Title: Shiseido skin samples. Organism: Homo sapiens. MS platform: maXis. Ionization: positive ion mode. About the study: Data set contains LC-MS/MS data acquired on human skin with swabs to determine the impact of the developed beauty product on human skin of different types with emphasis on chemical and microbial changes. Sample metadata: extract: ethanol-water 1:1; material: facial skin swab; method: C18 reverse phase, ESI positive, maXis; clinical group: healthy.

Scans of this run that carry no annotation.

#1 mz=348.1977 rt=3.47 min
(89.0596,1000),(133.0914,902),
(251.0895,391),(243.1495,372),
(177.1111,351),(271.1282,348),
(283.1762,342),(196.0891,299),
(337.8933,299),(240.1089,280)

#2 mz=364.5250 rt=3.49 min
(233.0706,1000),(277.0963,862),
(240.1119,772),(207.0550,679),
(251.0812,580),(218.0994,518),
(262.1252,511),(189.0420,495),
(196.0866,441),(89.0607,426)

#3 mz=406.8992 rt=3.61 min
(133.0863,1000),(177.1121,617),
(89.0601,586),(199.1260,151),
(155.0994,136),(221.1381,133),
(102.0675,124),(283.1754,84),
(265.1660,80),(146.0941,79)

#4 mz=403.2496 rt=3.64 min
(133.0862,1000),(89.0597,622),
(177.1118,505),(134.0883,141),
(265.1657,130),(221.1405,95),
(102.0679,76),(283.1762,59),
(124.0796,52),(327.2012,48)

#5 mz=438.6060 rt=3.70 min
(133.0861,1000),(177.1127,625),
(89.0603,469),(221.1387,260),
(155.0993,220),(102.0684,148),
(283.1745,139),(199.1269,127),
(166.0908,92),(164.1032,85)

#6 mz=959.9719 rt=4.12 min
(151.1107,1000),(641.3195,1000),
(831.6287,869),(925.1875,847),
(950.2939,774),(152.0486,759),
(853.6569,759),(805.2787,723),
(580.4991,708),(907.5132,708)

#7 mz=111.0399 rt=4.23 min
(88.0213,1000),(79.0192,752),
(87.0063,459),(100.0308,331)

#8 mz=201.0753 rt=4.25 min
(201.0744,1000),(183.1512,196),
(165.1370,140),(141.0912,93),
(84.9611,88),(195.0346,78),
(145.1248,73),(160.9784,69),
(96.0777,58),(182.9555,47)

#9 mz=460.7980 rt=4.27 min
(103.0753,1000),(431.7589,762),
(448.2117,676),(388.8092,533),
(270.0068,500),(412.8771,491),
(384.9297,481),(209.1134,476),
(129.0744,472),(375.8527,472)

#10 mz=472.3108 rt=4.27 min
(103.0757,1000),(133.0873,850),
(89.0580,419),(235.1536,400),
(372.7492,381),(177.1147,375),
(399.7607,367),(147.1015,342),
(279.1772,325),(446.8323,317)

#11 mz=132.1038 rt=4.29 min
(132.1002,1000),(113.9597,891),
(124.9782,876),(97.9909,791),
(86.0949,458)

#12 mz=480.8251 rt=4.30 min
(89.0611,1000),(133.0870,935),
(87.0482,511),(139.1172,500),
(197.0952,478),(461.5322,446),
(440.8179,417),(348.8767,380),
(317.8339,359),(430.3937,359)

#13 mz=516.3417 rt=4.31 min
(133.0856,1000),(89.0595,630),
(177.1159,529),(103.0764,362),
(147.1014,360),(124.0800,315),
(514.2943,271),(221.1365,254),
(161.1170,230),(498.4893,218)

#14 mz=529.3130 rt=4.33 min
(529.3144,1000),(89.0601,621),
(177.1148,358),(133.0863,356),
(147.1001,292),(526.8369,224),
(283.1755,177),(188.1035,152),
(393.2062,117),(247.1540,115)

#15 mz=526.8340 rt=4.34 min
(89.0597,1000),(526.8268,966),
(133.0878,749),(103.0761,664),
(161.1178,653),(360.1498,537),
(137.0594,533),(208.1279,521),
(283.1762,463),(168.1052,452)

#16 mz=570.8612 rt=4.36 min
(147.1020,1000),(103.0730,800),
(133.0850,765),(191.1309,602),
(177.1150,380),(151.0828,333),
(148.1091,318),(277.0953,303),
(189.0450,301),(234.1391,299)

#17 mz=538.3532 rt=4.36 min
(536.3149,1000),(177.1143,938),
(133.0844,808),(103.0749,714),
(507.4850,581),(147.1025,572),
(515.9473,398),(443.7921,389),
(210.1252,375),(162.1088,354)

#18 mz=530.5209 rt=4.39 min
(507.5039,1000),(103.0747,739),
(133.0866,695),(395.4874,519),
(189.0399,414),(89.0610,410),
(331.1744,366),(229.9185,363),
(140.1020,359),(403.2064,359)

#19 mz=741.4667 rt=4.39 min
(741.4601,1000),(507.5569,187),
(556.9946,174),(131.0742,167),
(439.1643,133),(309.1284,132),
(170.0873,131),(290.3449,128),
(303.1048,127),(304.7433,125)

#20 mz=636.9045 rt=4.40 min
(103.0773,1000),(636.9004,915),
(133.0852,899),(177.1104,761),
(147.1036,625),(634.4327,458),
(221.1368,339),(460.7783,319),
(521.5168,301),(243.1163,296)

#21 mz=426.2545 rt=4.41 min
(426.2494,1000),(103.0804,400),
(423.7433,366),(89.0581,247),
(133.0836,231),(405.2075,185),
(286.8277,179),(217.1162,168),
(368.8613,146),(397.1725,143)

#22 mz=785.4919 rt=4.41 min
(785.4835,1000),(768.3899,175),
(422.0909,161),(540.4774,160),
(782.5778,158),(193.0916,151),
(454.3557,151),(770.8103,142),
(298.1910,136),(466.1423,135)

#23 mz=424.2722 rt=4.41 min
(177.1057,1000),(103.0747,797),
(195.1066,533),(290.1087,479),
(283.1783,471),(403.2761,459),
(275.1493,438),(133.0878,413),
(321.3950,409),(376.4057,405)

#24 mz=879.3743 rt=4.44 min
(879.3722,1000),(861.3561,501),
(587.3321,255),(453.3353,231),
(311.0271,201),(685.3279,186),
(545.3102,183),(539.1200,180),
(357.1339,173),(861.4860,172)

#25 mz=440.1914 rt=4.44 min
(440.1893,1000),(431.1866,293),
(431.6915,273),(232.9948,261),
(103.0774,248),(89.0600,189),
(427.0368,145),(190.1683,128),
(96.0905,124),(432.6786,117)

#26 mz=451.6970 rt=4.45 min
(440.1928,1000),(440.6876,336),
(103.0751,290),(102.0655,262),
(298.1689,260),(358.3780,260),
(165.0946,257),(133.0833,251),
(251.0149,251),(233.1558,224)

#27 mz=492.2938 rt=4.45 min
(492.2887,1000),(103.0751,391),
(147.1017,193),(177.1169,170),
(489.8111,160),(133.0859,119),
(117.0924,109),(490.7820,92),
(209.1395,90),(161.1153,82)

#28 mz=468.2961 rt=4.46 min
(103.0765,1000),(147.1043,932),
(161.1170,446),(133.0881,442),
(117.0914,424),(89.0625,394),
(221.1369,330),(209.1385,317),
(285.2076,312),(221.1668,303)

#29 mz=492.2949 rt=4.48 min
(492.2926,1000),(103.0752,301),
(147.1040,262),(489.8024,217),
(202.1156,166),(191.1281,133),
(315.1800,132),(117.0886,131),
(465.2765,121),(89.0601,114)

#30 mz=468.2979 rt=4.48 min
(103.0744,1000),(243.1441,542),
(195.1227,531),(133.0856,504),
(177.1105,454),(132.1104,438),
(455.3482,435),(209.1271,400),
(205.0513,396),(369.8921,388)

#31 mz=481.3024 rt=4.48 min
(147.1004,1000),(177.1109,728),
(103.0736,667),(133.0851,592),
(464.8857,515),(115.0770,440),
(355.8822,401),(117.0912,375),
(202.1242,372),(158.0940,369)

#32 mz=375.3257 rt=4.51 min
(270.2430,1000),(375.3202,458),
(129.0933,193),(225.8542,177),
(226.2156,171),(137.0560,167),
(338.9517,151),(272.2424,145),
(373.2101,137),(147.1013,135)

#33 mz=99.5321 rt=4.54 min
(99.5314,1000),(97.0294,832),
(97.5299,385),(90.5301,343),
(88.2215,38)

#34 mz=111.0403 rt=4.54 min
(100.0318,1000),(97.0275,491),
(79.0175,435),(88.0234,401),
(99.0110,310)

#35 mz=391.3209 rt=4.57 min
(270.2433,1000),(271.2418,341),
(389.2476,230),(355.8931,120),
(296.8694,118),(391.3165,117),
(274.9084,115),(339.8983,104),
(341.8934,104),(301.2162,101)

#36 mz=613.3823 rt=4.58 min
(133.0843,1000),(103.0746,815),
(147.0988,540),(226.2139,516),
(117.0923,507),(398.9091,499),
(192.1345,466),(233.1415,455),
(191.1364,422),(174.0711,375)

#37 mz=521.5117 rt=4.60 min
(507.4945,1000),(498.4966,716),
(508.0043,464),(103.0740,448),
(395.4822,410),(133.0854,359),
(417.0218,354),(117.0929,308),
(479.8325,306),(129.0923,279)

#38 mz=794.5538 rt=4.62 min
(794.5483,1000),(103.0777,262),
(147.1024,158),(561.8949,140),
(155.0982,119),(328.1161,119),
(165.1091,114),(296.0661,108),
(191.0751,99),(769.4700,97)

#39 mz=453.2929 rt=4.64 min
(103.0778,1000),(161.1173,984),
(147.1016,787),(117.0934,742),
(453.2985,663),(133.0845,416),
(451.2646,357),(89.0615,333),
(160.0901,287),(337.2279,267)

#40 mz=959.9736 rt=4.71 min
(959.9739,1000),(558.2789,266),
(610.4335,232),(263.0042,221),
(654.7565,221),(885.8610,203),
(428.2634,201),(463.2896,195),
(245.0754,190),(675.8146,182)

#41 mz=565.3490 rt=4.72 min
(562.8549,1000),(103.0756,721),
(562.3254,394),(161.1170,381),
(147.1050,367),(89.0635,344),
(563.3614,339),(133.0839,311),
(117.0938,304),(177.1134,295)

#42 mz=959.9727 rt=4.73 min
(959.9591,1000),(866.9489,161),
(738.7249,158),(293.1123,143),
(485.0552,132),(131.0463,128),
(694.0594,127),(818.6267,126),
(531.7222,107),(763.4659,107)

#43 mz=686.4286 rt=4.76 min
(103.0756,1000),(117.0888,600),
(147.0998,469),(131.1077,370),
(161.1186,230),(133.0833,225),
(223.1492,202),(325.2283,194),
(283.1653,175),(684.8796,174)

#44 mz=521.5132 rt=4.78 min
(507.4967,1000),(103.0786,976),
(498.4937,909),(133.0858,875),
(508.0147,578),(519.3240,489),
(161.1174,452),(89.0618,447),
(191.1243,415),(117.0883,342)

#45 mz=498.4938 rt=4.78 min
(277.0931,1000),(133.0765,984),
(209.1217,968),(275.1565,905),
(178.1252,873),(470.9091,849),
(444.6896,841),(174.0222,802),
(440.9894,778),(446.7496,770)

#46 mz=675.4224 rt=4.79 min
(103.0740,1000),(117.0901,722),
(566.8687,624),(673.4130,595),
(582.2897,590),(241.8661,585),
(309.1893,522),(669.9122,502),
(482.2607,497),(191.1285,493)

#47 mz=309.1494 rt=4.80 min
(284.9211,1000),(278.9375,951),
(260.9096,894),(281.9072,894),
(229.1003,886),(162.0684,861),
(138.0668,788),(263.8796,788),
(292.9340,788),(247.8712,723)

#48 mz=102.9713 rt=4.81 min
(97.0269,1000),(84.9640,740),
(102.9707,490),(88.0228,476)

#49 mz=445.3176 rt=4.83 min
(445.3136,1000),(141.1102,66),
(353.8641,64),(398.8229,63),
(408.8158,55),(272.9288,49),
(407.0544,48),(189.0470,46),
(377.2008,44),(412.2843,44)

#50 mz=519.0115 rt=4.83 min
(507.5023,1000),(133.0891,818),
(516.5016,806),(103.0745,789),
(187.1187,574),(147.1022,565),
(395.4770,544),(509.4889,532),
(124.0857,515),(391.8813,494)

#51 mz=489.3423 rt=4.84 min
(489.3391,1000),(485.9761,140),
(462.2556,128),(221.1362,127),
(364.4183,125),(345.9013,124),
(231.2225,102),(207.1162,81),
(417.9672,81),(251.1467,80)

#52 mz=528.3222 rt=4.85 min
(528.3192,1000),(103.0745,267),
(525.8456,144),(147.1034,122),
(526.3211,107),(117.0915,104),
(507.5035,83),(161.1195,71),
(85.0658,71),(209.1289,70)

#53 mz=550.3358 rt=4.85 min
(550.3335,1000),(547.8535,162),
(103.0756,136),(147.1051,121),
(547.3253,113),(117.0908,92),
(548.3555,74),(253.1708,44),
(519.4943,39),(89.0595,38)

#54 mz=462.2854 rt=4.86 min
(462.2794,1000),(103.0757,175),
(177.1124,160),(133.0888,150),
(117.0915,143),(459.7839,116),
(199.0948,107),(433.2502,102),
(460.2833,98),(459.2733,81)

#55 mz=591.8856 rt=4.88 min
(103.0762,1000),(591.8801,566),
(117.0911,471),(177.1117,349),
(147.1007,315),(133.0862,216),
(89.0607,183),(589.4099,111),
(267.1818,94),(337.2246,85)

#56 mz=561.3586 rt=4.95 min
(133.0858,1000),(103.0756,618),
(161.1195,526),(427.8421,488),
(247.0812,387),(353.2150,368),
(550.0930,365),(474.3429,351),
(312.1650,329),(446.2603,326)

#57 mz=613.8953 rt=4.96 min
(117.0903,1000),(118.0954,874),
(177.1118,764),(548.9760,715),
(148.1033,709),(593.0655,692),
(255.1597,670),(594.6898,654),
(219.1642,626),(273.8525,621)

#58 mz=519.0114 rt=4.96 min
(507.4946,1000),(498.4956,326),
(409.5039,270),(283.1657,263),
(217.1099,249),(133.0975,241),
(348.9849,235),(511.0461,231),
(216.1309,229),(143.1138,225)

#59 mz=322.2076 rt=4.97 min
(322.2106,1000),(140.0387,831),
(141.0452,152),(292.9032,136),
(308.9070,127),(260.9346,124),
(289.9245,119),(259.0321,103),
(306.1703,83),(277.1052,61)

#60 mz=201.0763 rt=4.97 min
(201.0731,1000),(132.9019,119),
(182.9552,111),(170.0691,80),
(181.9854,29)

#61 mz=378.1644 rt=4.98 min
(360.1539,1000),(359.2397,669),
(336.8886,639),(245.8671,615),
(350.8583,556),(312.8445,550),
(292.9043,544),(339.3948,515),
(361.1573,438),(107.0499,414)

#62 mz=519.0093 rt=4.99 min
(498.4988,1000),(507.4953,471),
(103.0828,269),(451.5141,255),
(509.4974,229),(166.1066,225),
(179.0150,217),(251.8690,217),
(517.3120,208),(89.0688,204)

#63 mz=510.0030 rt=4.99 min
(507.4977,1000),(498.4878,840),
(133.0880,542),(508.0073,532),
(247.9317,489),(433.9439,425),
(243.1147,332),(280.0366,317),
(327.9156,317),(395.4833,311)

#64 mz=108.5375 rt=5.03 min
(98.5137,1000),(90.5244,475),
(99.5320,375),(88.0334,100),
(88.3530,44)

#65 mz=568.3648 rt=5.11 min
(117.0909,1000),(103.0762,857),
(147.1019,635),(177.1158,483),
(566.3124,440),(133.0862,396),
(89.0602,385),(131.1074,338),
(161.1178,294),(175.1342,270)

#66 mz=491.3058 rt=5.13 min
(491.3052,1000),(103.0783,276),
(117.0918,273),(489.3137,125),
(161.1181,112),(488.7899,91),
(147.1014,90),(165.1026,88),
(253.1617,87),(133.0846,84)

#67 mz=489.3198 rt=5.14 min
(133.0880,1000),(161.1166,953),
(89.0578,671),(177.1140,641),
(117.0902,619),(266.8891,590),
(175.1355,564),(438.1603,547),
(487.2333,534),(103.0789,521)

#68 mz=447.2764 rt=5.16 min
(447.2751,1000),(444.7696,456),
(339.4106,208),(274.9480,199),
(220.1142,197),(358.8567,188),
(438.2345,182),(345.1913,181),
(118.0960,175),(210.0937,162)

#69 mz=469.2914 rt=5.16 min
(469.2870,1000),(467.2582,295),
(231.1476,185),(197.1281,173),
(466.7847,168),(404.9782,160),
(379.0106,151),(270.1402,147),
(311.8471,141),(450.9263,141)

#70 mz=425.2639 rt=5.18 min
(132.0625,1000),(315.1872,958),
(312.3338,909),(299.9002,892),
(107.0879,810),(241.1491,768),
(351.8356,760),(422.7489,711),
(131.1031,702),(284.0961,686)

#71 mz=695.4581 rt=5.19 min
(695.4564,1000),(147.1015,93),
(205.1453,84),(474.2921,80),
(437.1969,76),(671.8760,76),
(551.7855,66),(419.7369,66),
(575.7480,57),(460.3293,56)

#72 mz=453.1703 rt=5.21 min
(453.1684,1000),(437.1945,229),
(103.0764,107),(161.1279,102),
(305.8430,100),(175.1000,91),
(227.7956,91),(323.8454,91),
(360.1820,91),(191.1286,84)

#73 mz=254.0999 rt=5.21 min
(245.0925,1000),(236.0882,595),
(234.9529,396),(236.9533,295),
(169.0522,245),(98.9741,237),
(198.9293,216),(251.0636,212),
(232.9335,185),(229.0836,162)

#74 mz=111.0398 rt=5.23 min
(97.0274,1000),(79.0180,942),
(99.0133,696),(100.8705,275),
(90.8986,123)

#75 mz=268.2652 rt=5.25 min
(268.2636,1000),(95.0865,104),
(239.1513,84),(183.1704,81),
(253.9354,73),(242.9093,63),
(200.1149,55),(194.0925,49),
(259.0303,46),(196.9453,29)

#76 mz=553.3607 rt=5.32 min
(117.0931,1000),(103.0764,785),
(147.1036,540),(161.1181,516),
(131.1054,406),(219.1566,396),
(175.1321,297),(551.3146,280),
(191.1320,263),(133.0807,217)

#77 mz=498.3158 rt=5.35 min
(498.3104,1000),(117.0911,111),
(103.0749,85),(161.1170,83),
(495.3061,82),(495.8214,78),
(147.1034,77),(133.0876,55),
(87.0792,53),(129.0905,42)

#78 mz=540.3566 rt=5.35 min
(103.0749,1000),(147.1000,581),
(133.0879,501),(117.0926,468),
(205.1466,259),(148.1075,256),
(235.1559,239),(227.1254,220),
(445.2773,208),(509.9905,205)

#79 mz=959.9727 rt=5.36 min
(959.9663,1000),(957.9812,140),
(804.2625,100),(487.7980,93),
(286.1078,84),(510.7273,75),
(393.8926,74),(761.8303,73),
(867.5913,69),(520.9865,64)

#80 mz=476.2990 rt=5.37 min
(476.2957,1000),(117.0886,118),
(103.0774,108),(473.8009,86),
(145.1243,78),(473.2788,75),
(89.0600,67),(161.1186,66),
(187.1091,64),(451.3371,63)

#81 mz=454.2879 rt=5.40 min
(454.2827,1000),(117.0915,161),
(451.7718,109),(147.1011,80),
(103.0760,79),(370.8527,74),
(208.1364,71),(89.0586,70),
(176.1391,69),(275.8566,66)

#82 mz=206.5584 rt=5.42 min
(105.0321,1000),(188.9645,191),
(170.9538,150),(197.0122,130),
(199.0425,91),(172.9264,33)

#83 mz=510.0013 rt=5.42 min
(507.4941,1000),(133.0893,716),
(147.1021,631),(498.5017,582),
(117.0925,556),(177.1082,518),
(297.1888,309),(131.1080,296),
(478.2639,254),(432.9254,249)

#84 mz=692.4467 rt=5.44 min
(117.0899,1000),(147.1017,838),
(103.0761,517),(133.0854,485),
(690.4011,346),(161.1166,296),
(191.1263,233),(177.1129,220),
(689.4139,209),(319.1756,195)

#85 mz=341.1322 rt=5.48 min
(341.1305,1000),(339.2472,669),
(323.1214,276),(308.9132,137),
(190.9553,120),(208.9654,113),
(283.3029,92),(136.9234,91),
(339.3494,86),(240.2347,82)

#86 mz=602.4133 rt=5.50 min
(103.0749,1000),(117.0905,957),
(147.1014,721),(133.0885,333),
(205.1429,247),(161.1177,196),
(101.0624,190),(89.0574,186),
(131.1083,168),(405.2402,154)

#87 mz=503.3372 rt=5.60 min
(103.0745,1000),(117.0933,478),
(133.0871,329),(177.1124,325),
(131.1046,314),(233.0676,233),
(311.2016,179),(161.1172,161),
(179.1228,160),(280.1962,158)

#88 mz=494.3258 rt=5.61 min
(177.1126,1000),(161.1174,954),
(147.1032,907),(205.1452,891),
(117.0950,670),(89.0579,628),
(103.0727,601),(133.0840,569),
(219.1556,569),(397.8735,495)

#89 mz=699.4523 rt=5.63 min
(147.1006,1000),(117.0907,578),
(133.0862,538),(161.1205,469),
(191.1285,417),(213.1151,287),
(205.1417,286),(665.4215,244),
(103.0756,241),(143.1082,225)

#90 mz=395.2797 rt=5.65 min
(395.2766,1000),(393.2939,66),
(262.1300,27),(310.9121,26),
(367.3759,26),(353.1507,24),
(185.0994,24),(381.3821,24),
(388.1706,22),(392.9370,21)

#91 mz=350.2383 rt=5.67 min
(140.0375,1000),(350.2374,455)

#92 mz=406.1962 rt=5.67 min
(406.1938,1000),(388.1831,536),
(389.1879,173),(243.0984,64),
(375.8691,63),(178.9908,62),
(366.8714,57),(368.8700,57),
(300.1070,54),(388.2440,52)

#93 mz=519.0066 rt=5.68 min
(507.4986,1000),(184.0747,610),
(453.9537,528),(517.3909,430),
(498.4963,385),(317.7350,284),
(193.0340,270),(249.1426,263),
(508.0338,258),(507.9968,256)

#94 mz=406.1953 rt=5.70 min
(406.1947,1000),(372.1974,287),
(303.8275,239),(319.1533,227),
(388.1851,215),(275.8644,194),
(359.8262,194),(241.9307,192),
(333.2051,186),(257.1886,170)

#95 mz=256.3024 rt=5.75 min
(236.9951,1000),(246.1004,728),
(236.9635,648),(220.2183,552),
(145.1324,528)

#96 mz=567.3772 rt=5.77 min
(117.0910,1000),(161.1166,778),
(133.0851,661),(565.6591,522),
(519.9163,453),(329.2002,423),
(131.1130,417),(279.1888,417),
(84.0558,366),(216.1338,354)

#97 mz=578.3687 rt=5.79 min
(578.3638,1000),(103.0762,164),
(177.1126,153),(575.8655,140),
(575.3616,85),(368.8739,84),
(117.0891,77),(180.1036,69),
(529.4734,66),(362.8396,64)

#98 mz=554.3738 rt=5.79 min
(103.0749,1000),(131.1038,727),
(147.1042,724),(267.1808,575),
(554.3747,539),(161.1152,511),
(145.0866,472),(175.1327,468),
(391.2319,468),(285.1613,461)

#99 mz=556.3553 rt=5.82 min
(556.3522,1000),(103.0764,117),
(483.4398,94),(551.3466,89),
(89.0631,89),(553.8752,87),
(238.1477,79),(322.3804,78),
(216.9840,77),(389.8792,76)

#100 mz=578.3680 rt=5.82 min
(578.3685,1000),(227.1238,285),
(177.1143,248),(469.2851,245),
(576.3801,242),(117.0910,223),
(284.1371,200),(219.1227,191),
(322.1306,183),(347.3255,181)

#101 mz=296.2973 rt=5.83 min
(296.2971,1000),(95.0862,132),
(266.9575,67),(273.1389,66),
(180.1170,53),(149.0945,12)

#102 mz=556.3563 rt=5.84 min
(556.3528,1000),(554.3732,295),
(177.1151,259),(406.2514,250),
(205.1391,198),(553.8743,195),
(546.3855,183),(117.0845,179),
(87.0431,173),(227.1362,170)

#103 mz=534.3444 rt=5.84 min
(534.3371,1000),(117.0931,173),
(103.0742,153),(161.1205,124),
(133.0873,108),(443.3512,90),
(425.7827,89),(531.8372,86),
(267.1959,78),(437.8440,75)

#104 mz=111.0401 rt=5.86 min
(87.0033,1000),(90.0074,829),
(88.0233,643)

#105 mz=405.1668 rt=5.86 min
(405.1618,1000),(387.1461,355),
(395.1635,284),(367.1451,271),
(388.8955,267),(196.9152,229),
(369.1374,212),(296.3358,199),
(135.1148,182),(261.1308,179)

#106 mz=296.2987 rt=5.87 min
(296.2950,1000),(172.9715,392),
(226.9643,268),(158.9687,240),
(96.9952,196),(276.9355,171)

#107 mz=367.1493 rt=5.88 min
(367.1471,1000),(287.1892,350),
(305.1996,323),(321.1176,248),
(125.0638,213),(107.9708,193),
(261.1697,192),(243.1681,190),
(247.0801,188),(242.1588,174)

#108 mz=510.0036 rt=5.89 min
(507.4908,1000),(117.0924,642),
(280.2246,416),(225.9892,412),
(498.9938,412),(198.9121,401),
(451.7741,401),(223.9723,389),
(374.8049,389),(338.2267,370)

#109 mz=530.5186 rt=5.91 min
(507.5032,1000),(147.1004,479),
(519.0132,426),(191.1254,420),
(118.0935,417),(161.1176,417),
(453.2336,403),(528.0435,384),
(164.1075,374),(81.0291,371)

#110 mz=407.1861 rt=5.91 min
(407.1832,1000),(385.1627,186),
(255.1019,181),(388.8949,177),
(405.1693,150),(388.6507,149),
(367.1447,130),(175.0795,125),
(293.2290,114),(349.2787,111)

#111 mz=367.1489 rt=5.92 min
(365.1367,1000),(367.1510,809),
(305.2251,420),(105.0374,399),
(287.1962,371),(207.0085,360),
(311.2528,360),(150.0917,346),
(261.1831,283),(205.1558,279)

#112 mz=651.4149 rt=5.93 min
(651.4136,1000),(648.9186,324),
(117.0914,232),(649.4305,216),
(267.1664,179),(133.0855,169),
(369.3812,140),(289.8319,125),
(309.2736,121),(467.8344,112)

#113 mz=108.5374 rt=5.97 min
(90.5270,1000),(98.5123,766),
(99.5304,728),(97.5264,427),
(88.5064,333),(97.0313,333),
(98.0055,317),(88.0234,266),
(99.8439,202),(100.1569,42)

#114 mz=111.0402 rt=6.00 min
(97.0264,1000),(99.0182,699),
(79.0759,663),(88.0201,503),
(79.0156,479)

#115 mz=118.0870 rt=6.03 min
(118.0874,1000),(99.9418,124)

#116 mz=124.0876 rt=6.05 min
(124.0874,1000),(123.0900,164),
(124.0642,137),(124.0408,103),
(123.1169,52)

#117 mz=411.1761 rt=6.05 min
(331.2151,1000),(393.1747,502),
(349.2332,447),(360.8910,383),
(126.0886,346),(332.2643,339),
(403.3201,319),(175.1372,312),
(235.0055,295),(305.2088,285)

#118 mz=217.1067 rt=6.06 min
(85.0996,1000),(174.9696,690),
(161.0670,184)
